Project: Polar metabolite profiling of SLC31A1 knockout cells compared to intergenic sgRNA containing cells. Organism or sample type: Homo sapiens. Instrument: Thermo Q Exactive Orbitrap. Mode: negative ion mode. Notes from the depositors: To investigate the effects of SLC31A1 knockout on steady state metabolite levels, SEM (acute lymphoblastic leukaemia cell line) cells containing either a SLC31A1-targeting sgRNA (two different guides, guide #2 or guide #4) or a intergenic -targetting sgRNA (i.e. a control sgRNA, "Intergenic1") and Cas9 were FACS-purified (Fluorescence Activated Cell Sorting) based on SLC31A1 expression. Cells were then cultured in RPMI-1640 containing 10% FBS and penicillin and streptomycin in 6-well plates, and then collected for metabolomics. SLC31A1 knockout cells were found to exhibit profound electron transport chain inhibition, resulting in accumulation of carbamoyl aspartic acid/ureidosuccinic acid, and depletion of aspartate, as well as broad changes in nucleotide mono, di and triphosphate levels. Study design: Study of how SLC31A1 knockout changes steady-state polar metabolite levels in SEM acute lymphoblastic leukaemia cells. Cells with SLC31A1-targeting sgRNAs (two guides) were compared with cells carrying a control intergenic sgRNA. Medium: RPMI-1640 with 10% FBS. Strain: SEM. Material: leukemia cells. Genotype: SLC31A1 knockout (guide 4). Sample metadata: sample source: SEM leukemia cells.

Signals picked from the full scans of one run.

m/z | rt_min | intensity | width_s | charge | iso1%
309.046 | 9.85 | 8.1e5 | 32 | - | -
162.041 | 9.85 | 7.9e5 | 10 | - | -
337.077 | 9.85 | 6.9e5 | 32 | - | -
315.081 | 9.85 | 6.6e5 | 9 | - | -
78.959 | 9.85 | 6.4e5 | 15 | - | -
361.078 | 9.85 | 6.3e5 | 18 | - | -
227.020 | 9.85 | 6.2e5 | 20 | - | -
270.062 | 9.85 | 4.1e5 | 22 | - | -
378.104 | 9.85 | 3.5e5 | 15 | - | -
168.043 | 9.85 | 3.3e5 | 13 | - | -
343.067 | 9.85 | 3.0e5 | 30 | - | -
147.043 | 9.85 | 2.8e5 | 10 | - | -
405.084 | 9.85 | 2.7e5 | 24 | - | -
255.051 | 9.85 | 2.3e5 | 54 | - | -
344.062 | 9.85 | 2.3e5 | 61 | - | -
467.104 | 9.85 | 2.1e5 | 22 | - | -
235.010 | 9.85 | 2.1e5 | 18 | - | -
208.046 | 9.85 | 1.9e5 | 7 | - | -
347.062 | 9.87 | 2.2e6 | 17 | - | -
102.056 | 9.87 | 1.7e6 | 9 | - | -
152.060 | 9.87 | 1.5e6 | 10 | - | -
131.035 | 9.87 | 8.2e5 | 17 | - | -
267.014 | 9.87 | 6.3e5 | 23 | - | -
329.112 | 9.87 | 5.6e5 | 8 | - | -
348.094 | 9.87 | 5.5e5 | 15 | - | -
122.985 | 9.87 | 4.5e5 | 10 | - | -
278.069 | 9.87 | 4.4e5 | 10 | - | -
234.026 | 9.87 | 4.0e5 | 15 | - | -
389.073 | 9.87 | 3.6e5 | 49 | - | -
216.051 | 9.87 | 3.5e5 | 23 | - | -
152.012 | 9.87 | 3.3e5 | 11 | - | -
419.083 | 9.87 | 3.3e5 | 41 | - | -
154.027 | 9.87 | 3.0e5 | 11 | - | -
202.012 | 9.87 | 2.9e5 | 18 | - | -
134.049 | 9.87 | 2.7e5 | 5 | - | -
158.046 | 9.87 | 2.5e5 | 14 | - | -
281.030 | 9.87 | 2.4e5 | 62 | - | -
358.078 | 9.87 | 2.3e5 | 61 | - | -
330.083 | 9.87 | 1.9e5 | 44 | - | -
340.068 | 9.87 | 1.8e5 | 25 | - | -
222.034 | 9.87 | 1.7e5 | 8 | - | -
251.020 | 9.87 | 1.7e5 | 22 | - | -
319.067 | 9.89 | 2.2e6 | 20 | 1 | 15
292.067 | 9.89 | 7.5e5 | 13 | - | -
308.079 | 9.89 | 5.6e5 | 8 | - | -
351.074 | 9.89 | 4.4e5 | 13 | - | -
337.041 | 9.89 | 3.6e5 | 29 | - | -
204.051 | 9.89 | 3.2e5 | 31 | - | -
326.109 | 9.89 | 3.1e5 | 21 | - | -
449.093 | 9.89 | 2.9e5 | 23 | - | -
146.093 | 9.89 | 2.7e5 | 8 | - | -
381.084 | 9.89 | 2.5e5 | 7 | - | -
237.040 | 9.89 | 2.1e5 | 17 | - | -
172.025 | 9.89 | 1.8e5 | 18 | - | -
273.025 | 9.91 | 1.7e6 | 23 | 1 | 13
159.030 | 9.91 | 1.2e6 | 11 | - | -
130.051 | 9.91 | 6.9e5 | 10 | - | -
239.020 | 9.91 | 5.8e5 | 15 | - | -
351.057 | 9.91 | 5.1e5 | 16 | - | -
417.067 | 9.91 | 3.4e5 | 43 | - | -
328.068 | 9.91 | 3.0e5 | 38 | - | -
306.064 | 9.91 | 2.8e5 | 11 | - | -
163.113 | 9.91 | 2.4e5 | 87 | - | -
355.067 | 9.91 | 1.7e5 | 7 | - | -
262.057 | 9.93 | 1.4e6 | 13 | 1 | 13
223.046 | 9.93 | 8.4e5 | 13 | - | -
202.036 | 9.93 | 5.4e5 | 16 | - | -
253.056 | 9.93 | 3.1e5 | 14 | - | -
252.015 | 9.93 | 2.3e5 | 29 | - | -
279.072 | 9.93 | 2.1e5 | 54 | - | -
116.035 | 9.93 | 1.9e5 | 40 | - | -
372.057 | 9.93 | 1.8e5 | 18 | - | -
393.067 | 9.94 | 1.2e6 | 44 | - | -
403.052 | 9.94 | 8.1e5 | 13 | 1 | 20
181.014 | 9.94 | 6.2e5 | 53 | - | -
189.040 | 9.94 | 5.7e5 | 48 | - | -
115.040 | 9.94 | 4.4e5 | 14 | - | -
331.031 | 9.94 | 2.5e5 | 22 | - | -
348.066 | 9.94 | 2.4e5 | 16 | - | -
397.099 | 9.94 | 2.3e5 | 46 | - | -
271.057 | 9.96 | 3.9e5 | 11 | - | -
686.124 | 9.96 | 2.5e5 | 10 | - | -
238.036 | 9.98 | 2.0e5 | 20 | - | -
335.081 | 9.98 | 1.8e5 | 9 | - | -
447.059 | 10.02 | 1.1e6 | 9 | 1 | 13
132.030 | 10.02 | 1.1e6 | 12 | - | -
493.064 | 10.02 | 2.9e5 | 10 | - | -
154.003 | 10.02 | 2.1e5 | 21 | - | -
464.072 | 10.02 | 1.9e5 | 5 | - | -
579.102 | 10.02 | 1.8e5 | 6 | - | -
506.058 | 10.04 | 1.9e6 | 13 | 1 | 17
289.056 | 10.04 | 1.4e6 | 58 | - | -
137.041 | 10.04 | 1.0e6 | 10 | - | -
414.068 | 10.04 | 7.8e5 | 33 | - | -
465.069 | 10.04 | 6.7e5 | 10 | - | -
362.054 | 10.04 | 5.7e5 | 9 | - | -
364.057 | 10.04 | 5.4e5 | 13 | - | -
333.028 | 10.04 | 5.2e5 | 10 | - | -
114.020 | 10.04 | 3.1e5 | 28 | - | -
249.050 | 10.04 | 1.9e5 | 22 | - | -
365.053 | 10.06 | 2.1e6 | 13 | 1 | 12
232.046 | 10.06 | 6.4e5 | 14 | - | -
362.041 | 10.06 | 4.3e5 | 13 | - | -
477.069 | 10.06 | 4.1e5 | 12 | - | -
446.062 | 10.06 | 3.7e5 | 9 | - | -
435.058 | 10.06 | 2.6e5 | 12 | - | -
475.053 | 10.06 | 2.2e5 | 9 | - | -
461.074 | 10.08 | 8.1e5 | 13 | - | -
72.993 | 10.08 | 8.0e5 | 10 | - | -
118.998 | 10.08 | 7.9e5 | 13 | - | -
675.073 | 10.08 | 5.0e5 | 7 | - | -
599.020 | 10.08 | 4.5e5 | 6 | - | -
294.994 | 10.08 | 4.3e5 | 10 | - | -
406.992 | 10.08 | 3.7e5 | 7 | - | -
374.086 | 10.08 | 2.5e5 | 12 | - | -
118.051 | 10.08 | 2.1e5 | 23 | - | -
124.004 | 10.08 | 2.0e5 | 64 | - | -
412.034 | 10.08 | 2.0e5 | 12 | - | -
460.078 | 10.08 | 1.9e5 | 9 | - | -
371.019 | 10.08 | 1.8e5 | 6 | - | -
546.099 | 10.08 | 1.7e5 | 5 | - | -
390.036 | 10.10 | 1.5e6 | 8 | - | -
502.980 | 10.10 | 9.8e5 | 8 | 1 | 22
213.002 | 10.10 | 4.7e5 | 13 | - | -
386.979 | 10.10 | 4.5e5 | 8 | - | -
343.020 | 10.10 | 4.3e5 | 8 | - | -
144.030 | 10.10 | 3.1e5 | 25 | - | -
385.015 | 10.10 | 3.0e5 | 9 | - | -
566.114 | 10.10 | 2.9e5 | 10 | - | -
383.047 | 10.10 | 2.8e5 | 10 | - | -
523.074 | 10.10 | 2.5e5 | 7 | - | -
405.029 | 10.12 | 7.8e5 | 13 | - | -
354.047 | 10.12 | 2.0e5 | 13 | - | -
134.976 | 10.12 | 1.7e5 | 9 | - | -
364.069 | 10.14 | 1.6e6 | 10 | - | -
230.031 | 10.14 | 9.8e5 | 13 | - | -
168.030 | 10.14 | 7.4e5 | 16 | - | -
126.020 | 10.14 | 6.4e5 | 26 | - | -
365.072 | 10.14 | 6.4e5 | 30 | - | -
363.073 | 10.14 | 4.8e5 | 9 | - | -
141.019 | 10.16 | 2.4e6 | 13 | 1 | 10
221.030 | 10.16 | 2.0e6 | 29 | 1 | 9
319.031 | 10.16 | 1.9e6 | 13 | 1 | 16
332.062 | 10.16 | 6.7e5 | 31 | - | -
345.047 | 10.16 | 5.8e5 | 46 | - | -
97.029 | 10.16 | 4.4e5 | 12 | - | -
203.056 | 10.16 | 4.2e5 | 10 | - | -
154.996 | 10.16 | 2.2e5 | 33 | - | -
154.003 | 10.16 | 1.8e5 | 18 | - | -
304.068 | 10.17 | 2.4e6 | 15 | 1 | 14
291.083 | 10.17 | 2.1e5 | 42 | - | -
123.045 | 10.17 | 2.0e5 | 28 | - | -
265.076 | 10.17 | 1.8e5 | 26 | - | -
125.024 | 10.19 | 1.9e6 | 13 | 1 | 8
88.040 | 10.19 | 5.8e5 | 12 | - | -
176.056 | 10.19 | 5.8e5 | 12 | - | -
272.041 | 10.19 | 4.9e5 | 47 | - | -
111.045 | 10.19 | 3.4e5 | 15 | - | -
190.072 | 10.19 | 2.0e5 | 15 | - | -
164.063 | 10.19 | 1.7e5 | 10 | - | -
160.025 | 10.21 | 5.7e5 | 10 | - | -
353.073 | 10.21 | 5.5e5 | 20 | - | -
220.046 | 10.21 | 4.4e5 | 17 | - | -
110.025 | 10.21 | 3.6e5 | 23 | - | -
442.120 | 10.21 | 3.5e5 | 12 | - | -
223.046 | 10.23 | 2.2e6 | 10 | 1 | 11
439.109 | 10.23 | 1.9e6 | 26 | 1 | 19
119.035 | 10.23 | 1.7e6 | 10 | - | -
329.052 | 10.23 | 1.2e6 | 22 | 1 | 12
285.025 | 10.23 | 6.9e5 | 31 | - | -
338.090 | 10.23 | 2.0e5 | 18 | - | -
394.071 | 10.23 | 1.9e5 | 12 | - | -
201.004 | 10.23 | 1.9e5 | 24 | - | -
133.014 | 10.25 | 1.9e6 | 9 | - | -
264.072 | 10.25 | 1.4e6 | 30 | - | -
204.051 | 10.25 | 8.7e5 | 9 | - | -
256.046 | 10.25 | 7.7e5 | 13 | - | -
248.077 | 10.25 | 5.0e5 | 18 | - | -
356.062 | 10.25 | 4.8e5 | 13 | - | -
395.083 | 10.25 | 4.1e5 | 23 | - | -
469.120 | 10.25 | 3.6e5 | 13 | - | -
234.025 | 10.25 | 2.3e5 | 12 | - | -
390.104 | 10.25 | 2.1e5 | 21 | - | -
308.079 | 10.25 | 2.0e5 | 13 | - | -
279.072 | 10.25 | 1.8e5 | 25 | - | -
421.099 | 10.25 | 1.8e5 | 15 | - | -
404.084 | 10.25 | 1.7e5 | 17 | - | -
375.074 | 10.27 | 1.5e6 | 13 | 1 | 15
351.103 | 10.27 | 4.2e5 | 12 | - | -
374.078 | 10.27 | 3.8e5 | 10 | - | -
348.057 | 10.27 | 3.1e5 | 17 | - | -
186.038 | 10.27 | 2.9e5 | 20 | - | -
313.057 | 10.27 | 2.3e5 | 24 | - | -
399.057 | 10.27 | 2.0e5 | 31 | - | -
236.049 | 10.27 | 1.8e5 | 12 | - | -
415.071 | 10.27 | 1.8e5 | 28 | - | -
359.062 | 10.29 | 5.7e5 | 24 | - | -
145.051 | 10.29 | 3.5e5 | 12 | - | -
98.025 | 10.29 | 3.5e5 | 32 | - | -
237.061 | 10.29 | 3.2e5 | 14 | - | -
302.534 | 10.29 | 2.9e5 | 13 | - | -
323.029 | 10.29 | 2.5e5 | 8 | - | -
447.078 | 10.29 | 2.1e5 | 17 | - | -
337.106 | 10.31 | 7.4e5 | 14 | - | -
276.072 | 10.31 | 6.8e5 | 25 | - | -
286.057 | 10.31 | 4.0e5 | 20 | - | -
163.017 | 10.31 | 3.2e5 | 9 | - | -
378.104 | 10.31 | 2.4e5 | 21 | - | -
428.064 | 10.31 | 2.3e5 | 15 | - | -
375.093 | 10.31 | 2.1e5 | 17 | - | -
343.067 | 10.31 | 2.1e5 | 23 | - | -
294.083 | 10.31 | 2.1e5 | 38 | - | -
336.110 | 10.31 | 2.0e5 | 14 | - | -
368.062 | 10.31 | 2.0e5 | 46 | - | -
357.046 | 10.33 | 1.2e6 | 18 | 1 | 20
73.029 | 10.33 | 6.7e5 | 10 | - | -
219.015 | 10.33 | 6.0e5 | 16 | - | -
435.095 | 10.33 | 4.4e5 | 12 | - | -
400.069 | 10.33 | 3.8e5 | 9 | - | -
297.025 | 10.33 | 3.6e5 | 20 | - | -
237.004 | 10.33 | 3.2e5 | 30 | - | -
268.030 | 10.33 | 3.2e5 | 17 | - | -
613.143 | 10.33 | 2.3e5 | 10 | - | -
406.099 | 10.33 | 2.0e5 | 14 | - | -
154.051 | 10.33 | 2.0e5 | 20 | - | -
287.041 | 10.35 | 1.2e6 | 48 | 1 | 14
228.015 | 10.35 | 7.2e5 | 14 | - | -
278.947 | 10.35 | 4.4e5 | 16 | - | -
336.075 | 10.35 | 4.1e5 | 9 | - | -
401.073 | 10.35 | 3.2e5 | 21 | - | -
331.067 | 10.35 | 2.6e5 | 17 | - | -
218.039 | 10.35 | 2.4e5 | 13 | - | -
362.073 | 10.35 | 1.7e5 | 57 | - | -
423.078 | 10.37 | 7.4e5 | 22 | - | -
202.072 | 10.37 | 2.7e5 | 17 | - | -
319.048 | 10.37 | 2.6e5 | 10 | - | -
252.072 | 10.39 | 1.0e6 | 15 | 1 | 12
290.052 | 10.39 | 1.0e6 | 16 | - | -
225.040 | 10.39 | 4.8e5 | 15 | - | -
346.078 | 10.39 | 3.5e5 | 16 | - | -
303.072 | 10.39 | 3.2e5 | 46 | - | -
453.088 | 10.39 | 2.5e5 | 18 | - | -
437.093 | 10.39 | 2.5e5 | 20 | - | -
197.999 | 10.39 | 2.4e5 | 80 | - | -
339.036 | 10.39 | 1.7e5 | 26 | - | -
392.083 | 10.39 | 1.7e5 | 20 | - | -
217.035 | 10.40 | 2.0e6 | 24 | - | -
316.067 | 10.40 | 1.2e6 | 10 | 1 | 19
233.030 | 10.40 | 1.0e6 | 42 | 1 | 12
280.067 | 10.40 | 9.9e5 | 10 | - | -
87.009 | 10.40 | 7.6e5 | 21 | - | -
200.986 | 10.40 | 3.9e5 | 109 | - | -
337.058 | 10.40 | 3.6e5 | 10 | - | -
198.061 | 10.40 | 3.0e5 | 36 | - | -
425.094 | 10.40 | 2.0e5 | 36 | - | -
449.093 | 10.40 | 2.0e5 | 17 | - | -
189.004 | 10.40 | 2.0e5 | 8 | - | -
318.047 | 10.40 | 1.7e5 | 18 | - | -
307.067 | 10.42 | 1.9e6 | 17 | - | -
263.041 | 10.42 | 1.6e6 | 48 | 1 | 13
363.057 | 10.42 | 1.2e6 | 13 | 1 | 15
250.057 | 10.42 | 9.7e5 | 23 | - | -
279.939 | 10.42 | 7.4e5 | 16 | - | -
113.024 | 10.42 | 6.5e5 | 14 | - | -
307.031 | 10.42 | 5.9e5 | 21 | - | -
197.978 | 10.42 | 5.7e5 | 32 | - | -
197.978 | 10.42 | 5.7e5 | 29 | - | -
291.053 | 10.42 | 3.9e5 | 15 | - | -
185.046 | 10.42 | 3.4e5 | 68 | - | -
209.030 | 10.42 | 3.0e5 | 9 | - | -
218.031 | 10.42 | 2.3e5 | 23 | - | -
206.067 | 10.42 | 2.2e5 | 20 | - | -
240.015 | 10.42 | 2.0e5 | 9 | - | -
154.947 | 10.42 | 1.8e5 | 17 | - | -
408.115 | 10.42 | 1.8e5 | 18 | - | -
291.072 | 10.44 | 4.7e5 | 12 | - | -
122.025 | 10.44 | 3.0e5 | 119 | - | -
86.025 | 10.44 | 1.7e5 | 25 | - | -
341.073 | 10.46 | 8.8e5 | 21 | 1 | 12
193.014 | 10.46 | 5.2e5 | 12 | - | -
444.059 | 10.46 | 3.1e5 | 9 | - | -
385.061 | 10.46 | 1.9e5 | 18 | - | -
153.992 | 10.46 | 1.8e5 | 9 | - | -
173.009 | 10.48 | 1.9e6 | 10 | - | -
189.040 | 10.48 | 7.2e5 | 18 | - | -
111.009 | 10.48 | 6.1e5 | 20 | - | -
166.015 | 10.48 | 3.4e5 | 17 | - | -
197.912 | 10.48 | 2.3e5 | 51 | - | -
381.048 | 10.50 | 4.9e5 | 20 | - | -
380.064 | 10.50 | 2.1e5 | 12 | - | -
481.064 | 10.52 | 2.8e5 | 15 | - | -
347.040 | 10.52 | 1.9e5 | 9 | - | -
177.040 | 10.54 | 1.6e6 | 22 | - | -
407.027 | 10.54 | 7.0e5 | 14 | - | -
118.998 | 10.54 | 5.5e5 | 7 | - | -
243.014 | 10.54 | 4.8e5 | 21 | - | -
339.057 | 10.54 | 3.3e5 | 21 | - | -
452.992 | 10.54 | 2.0e5 | 13 | - | -
236.077 | 10.54 | 2.0e5 | 33 | - | -
252.999 | 10.54 | 1.9e5 | 12 | - | -
277.020 | 10.54 | 1.9e5 | 15 | - | -
437.037 | 10.54 | 1.8e5 | 8 | - | -
497.059 | 10.56 | 4.5e5 | 10 | - | -
425.038 | 10.56 | 3.8e5 | 13 | - | -
163.018 | 10.56 | 3.2e5 | 16 | - | -
393.048 | 10.56 | 2.5e5 | 15 | - | -
456.993 | 10.58 | 1.3e6 | 12 | 1 | 22
260.041 | 10.58 | 7.9e5 | 18 | - | -
282.083 | 10.58 | 6.2e5 | 13 | - | -
350.090 | 10.58 | 3.9e5 | 16 | - | -
409.043 | 10.58 | 3.7e5 | 13 | - | -
163.032 | 10.58 | 3.2e5 | 14 | - | -
149.028 | 10.58 | 1.8e5 | 10 | - | -
438.982 | 10.60 | 2.3e6 | 9 | 1 | 17
87.009 | 10.60 | 6.3e5 | 32 | - | -
310.988 | 10.60 | 3.7e5 | 14 | - | -
163.079 | 10.60 | 1.7e5 | 6 | - | -
437.019 | 10.62 | 1.8e6 | 13 | 1 | 14
534.969 | 10.62 | 9.1e5 | 9 | 1 | 18
228.996 | 10.62 | 8.3e5 | 14 | - | -
118.051 | 10.62 | 3.8e5 | 12 | - | -
647.006 | 10.62 | 3.3e5 | 7 | - | -
189.021 | 10.62 | 2.7e5 | 14 | - | -
384.057 | 10.64 | 1.1e6 | 22 | - | -
118.998 | 10.64 | 7.5e5 | 9 | - | -
419.047 | 10.64 | 5.9e5 | 13 | 1 | 25
380.036 | 10.64 | 3.7e5 | 16 | - | -
459.001 | 10.65 | 4.0e5 | 13 | - | -
602.987 | 10.65 | 2.6e5 | 18 | - | -
215.020 | 10.67 | 2.1e6 | 12 | 1 | 11
97.029 | 10.67 | 4.6e5 | 12 | - | -
312.094 | 10.67 | 4.5e5 | 20 | - | -
266.998 | 10.67 | 2.4e5 | 30 | - | -
466.101 | 10.67 | 2.3e5 | 15 | - | -
491.048 | 10.67 | 2.0e5 | 20 | - | -
509.059 | 10.67 | 1.9e5 | 29 | - | -
453.993 | 10.71 | 5.3e5 | 10 | - | -
197.914 | 10.71 | 2.5e5 | 7 | - | -
413.057 | 10.71 | 1.8e5 | 8 | - | -
248.049 | 10.71 | 1.8e5 | 12 | - | -
251.041 | 10.73 | 1.1e6 | 31 | - | -
197.979 | 10.73 | 5.3e5 | 9 | - | -
230.067 | 10.73 | 3.7e5 | 12 | - | -
373.041 | 10.73 | 3.6e5 | 15 | - | -
198.059 | 10.73 | 2.2e5 | 8 | - | -
307.067 | 10.75 | 2.4e6 | 12 | 1 | 10
302.052 | 10.75 | 8.8e5 | 15 | 1 | 15
241.035 | 10.75 | 3.5e5 | 20 | - | -
259.022 | 10.75 | 2.2e5 | 7 | - | -
385.026 | 10.77 | 6.7e5 | 12 | - | -
407.008 | 10.77 | 3.9e5 | 12 | - | -
248.041 | 10.77 | 2.5e5 | 31 | - | -
154.981 | 10.77 | 1.8e5 | 21 | - | -
448.073 | 10.77 | 1.7e5 | 16 | - | -
407.083 | 10.79 | 1.0e6 | 22 | 1 | 16
337.041 | 10.79 | 5.6e5 | 13 | - | -
377.016 | 10.79 | 4.6e5 | 30 | - | -
225.004 | 10.79 | 4.1e5 | 12 | - | -
127.004 | 10.79 | 3.3e5 | 18 | - | -
104.990 | 10.79 | 3.0e5 | 10 | - | -
572.977 | 10.79 | 2.2e5 | 17 | - | -
115.003 | 10.81 | 2.3e6 | 5 | - | -
408.971 | 10.81 | 4.6e5 | 21 | - | -
253.056 | 10.81 | 4.3e5 | 9 | - | -
288.917 | 10.81 | 2.2e5 | 45 | - | -
144.030 | 10.81 | 1.8e5 | 12 | - | -
105.015 | 10.83 | 7.7e5 | 13 | - | -
198.986 | 10.83 | 6.8e5 | 63 | - | -
333.059 | 10.83 | 5.6e5 | 9 | - | -
286.919 | 10.83 | 4.8e5 | 102 | - | -
349.041 | 10.83 | 3.4e5 | 9 | - | -
306.083 | 10.83 | 3.1e5 | 15 | - | -
586.984 | 10.83 | 3.0e5 | 13 | - | -
105.013 | 10.83 | 2.3e5 | 16 | - | -
430.043 | 10.83 | 2.1e5 | 13 | - | -
214.036 | 10.83 | 2.0e5 | 15 | - | -
437.074 | 10.83 | 2.0e5 | 17 | - | -
154.996 | 10.83 | 1.9e5 | 29 | - | -
291.016 | 10.85 | 2.3e6 | 14 | 1 | 11
219.032 | 10.85 | 2.2e6 | 13 | 1 | 6
96.969 | 10.85 | 9.4e5 | 27 | - | -
350.025 | 10.85 | 7.7e5 | 15 | - | -
131.035 | 10.85 | 5.8e5 | 13 | - | -
244.046 | 10.85 | 4.4e5 | 14 | - | -
280.978 | 10.85 | 3.7e5 | 16 | - | -
313.020 | 10.85 | 3.4e5 | 20 | - | -
131.015 | 10.85 | 2.6e5 | 8 | - | -
194.039 | 10.85 | 2.3e5 | 10 | - | -
133.055 | 10.85 | 2.2e5 | 9 | - | -
355.016 | 10.87 | 2.3e6 | 15 | 1 | 14
168.991 | 10.87 | 2.1e6 | 10 | - | -
474.949 | 10.87 | 1.2e6 | 10 | 1 | 19
556.974 | 10.87 | 7.1e5 | 10 | 1 | 25
246.030 | 10.87 | 6.5e5 | 10 | - | -
290.020 | 10.87 | 6.2e5 | 13 | - | -
376.998 | 10.87 | 5.7e5 | 10 | - | -
218.035 | 10.87 | 5.3e5 | 8 | - | -
378.961 | 10.87 | 3.3e5 | 9 | - | -
270.062 | 10.87 | 3.0e5 | 12 | - | -
449.038 | 10.87 | 2.0e5 | 27 | - | -
